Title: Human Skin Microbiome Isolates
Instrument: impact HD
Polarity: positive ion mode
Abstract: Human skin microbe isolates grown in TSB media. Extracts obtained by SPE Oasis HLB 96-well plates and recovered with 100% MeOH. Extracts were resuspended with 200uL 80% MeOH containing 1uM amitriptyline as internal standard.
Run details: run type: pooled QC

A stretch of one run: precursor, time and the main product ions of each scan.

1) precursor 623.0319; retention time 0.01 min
269.9247,5.1
287.9364,5.1
289.9327,7.4
290.9173,5.1
291.9280,4.4
331.9451,15.0
333.9409,4.4
351.9522,9.4
353.9474,4.9
373.9570,5.3
393.9641,24.8
413.9708,15.6
415.9670,13.9
455.9832,22.4
457.9796,6.5
475.9898,24.7
477.9862,41.8
478.9840,4.4
540.0043,100.0
541.0063,9.6
558.0156,33.8
623.0317,82.7

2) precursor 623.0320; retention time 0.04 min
269.9254,4.5
289.9321,7.4
290.9180,5.1
291.9280,4.7
329.9491,4.3
331.9456,14.0
333.9406,4.1
351.9518,9.2
353.9473,5.4
373.9563,5.2
393.9641,23.2
395.9601,4.3
413.9712,16.6
415.9660,13.7
455.9826,21.2
457.9783,6.6
475.9897,24.1
477.9854,40.1
540.0042,100.0
541.0073,9.9
558.0151,34.2
623.0313,87.3

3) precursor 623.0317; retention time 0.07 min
125.9689,4.6
269.9242,5.5
287.9366,4.3
289.9327,7.4
290.9166,5.0
291.9274,5.0
331.9453,14.0
351.9523,10.0
353.9475,5.5
373.9570,4.7
393.9644,26.2
395.9592,4.5
413.9712,16.4
415.9671,14.5
455.9836,21.5
457.9796,7.0
475.9904,23.8
477.9863,39.7
540.0043,100.0
541.0074,9.7
558.0151,34.1
623.0314,80.8

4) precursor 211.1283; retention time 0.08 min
70.0361,56.5
72.0154,13.2
86.0695,17.2
92.9948,5.5
98.0350,38.3
104.9875,6.5
112.0013,9.3
114.0683,26.7
116.9896,7.8
122.9995,17.8
127.0635,8.9
134.9962,5.8
138.1052,70.1
153.0460,11.3
154.0531,100.0
155.0605,6.6
155.1344,11.3
166.1040,5.5
167.1344,6.3
183.1317,20.1
194.0990,10.6
211.1280,62.2

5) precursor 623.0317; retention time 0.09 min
125.9689,4.2
269.9250,5.0
287.9361,4.6
289.9321,8.4
290.9154,5.4
331.9444,14.0
333.9403,4.7
351.9513,9.4
353.9470,5.2
393.9642,24.1
395.9588,4.6
413.9712,15.1
415.9665,13.2
455.9827,21.5
457.9775,6.0
475.9898,23.2
477.9857,39.0
478.9837,4.3
540.0042,100.0
541.0061,9.4
558.0150,32.5
623.0317,81.9

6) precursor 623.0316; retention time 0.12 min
125.9686,4.2
269.9240,4.9
289.9321,7.6
290.9163,4.5
329.9501,4.3
331.9452,13.0
333.9409,4.6
351.9523,9.5
353.9489,5.1
373.9566,4.9
393.9642,24.0
395.9597,4.6
413.9713,14.5
415.9672,14.9
455.9831,20.8
457.9795,7.0
475.9902,22.5
477.9856,38.7
540.0039,100.0
541.0068,8.4
558.0146,33.1
623.0315,85.8

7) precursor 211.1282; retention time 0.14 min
70.0362,67.4
86.0693,16.8
98.0343,43.9
104.9883,9.8
110.0374,7.0
112.0041,8.0
114.0668,29.8
116.9890,7.3
123.0004,17.0
125.0475,7.7
130.9791,6.8
135.0010,7.4
138.1062,64.5
148.9940,6.9
153.0155,6.2
153.0468,6.5
154.0538,100.0
155.1341,15.0
166.1037,8.7
183.1319,29.1
194.0998,9.3
211.1283,61.7

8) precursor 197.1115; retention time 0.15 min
70.0366,41.8
70.9289,6.3
72.0523,13.0
72.9081,16.5
98.0343,31.1
98.9492,21.2
100.0520,13.1
116.9645,9.4
120.9853,6.3
124.0898,43.3
124.9954,21.9
126.0584,7.8
132.9356,34.9
136.9966,11.8
141.1171,8.3
142.9328,11.1
150.9477,36.4
153.0471,14.3
154.0535,100.0
155.9524,7.0
169.1141,27.9
197.1125,25.3

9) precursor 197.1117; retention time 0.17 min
70.0364,52.5
72.0519,18.8
72.9081,23.3
90.9217,7.1
98.0340,25.5
98.9492,24.2
100.0490,9.3
112.0017,6.2
116.9624,15.6
124.0889,51.1
124.9961,14.3
132.9362,35.1
134.9743,5.8
138.9978,6.1
141.1187,13.4
150.9484,42.6
153.0455,24.2
154.0535,100.0
155.0091,7.9
155.0554,6.1
169.1145,19.1
197.1121,28.7

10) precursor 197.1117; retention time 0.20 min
70.0361,46.1
70.9292,17.7
72.0525,16.3
72.9091,13.4
98.0342,21.1
98.9499,39.0
100.0507,9.5
106.9826,9.0
116.9601,9.7
124.0892,48.7
124.9960,19.8
132.9365,51.1
137.0492,10.0
141.1160,16.7
142.9316,16.8
150.9489,48.6
153.0443,17.3
154.0535,100.0
155.9534,10.7
169.1139,23.1
180.0858,9.6
197.1107,30.1

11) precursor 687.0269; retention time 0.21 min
135.0080,5.6
148.9897,13.1
211.1243,5.5
415.9809,5.6
602.0269,16.0
622.0257,100.0
623.0291,16.3

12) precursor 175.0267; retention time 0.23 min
82.9702,18.6
84.9864,18.9
96.9875,10.0
98.9498,6.0
100.9831,68.5
101.9841,4.7
102.9807,9.9
102.9986,21.6
110.9796,14.2
115.0001,22.8
118.9957,100.0
119.9966,6.8
120.9931,16.3
121.0113,18.1
132.9360,5.3
133.0126,46.3
134.0148,7.3
135.0096,6.3
137.0078,58.4
139.0046,7.9
151.0247,17.0
175.0273,10.7
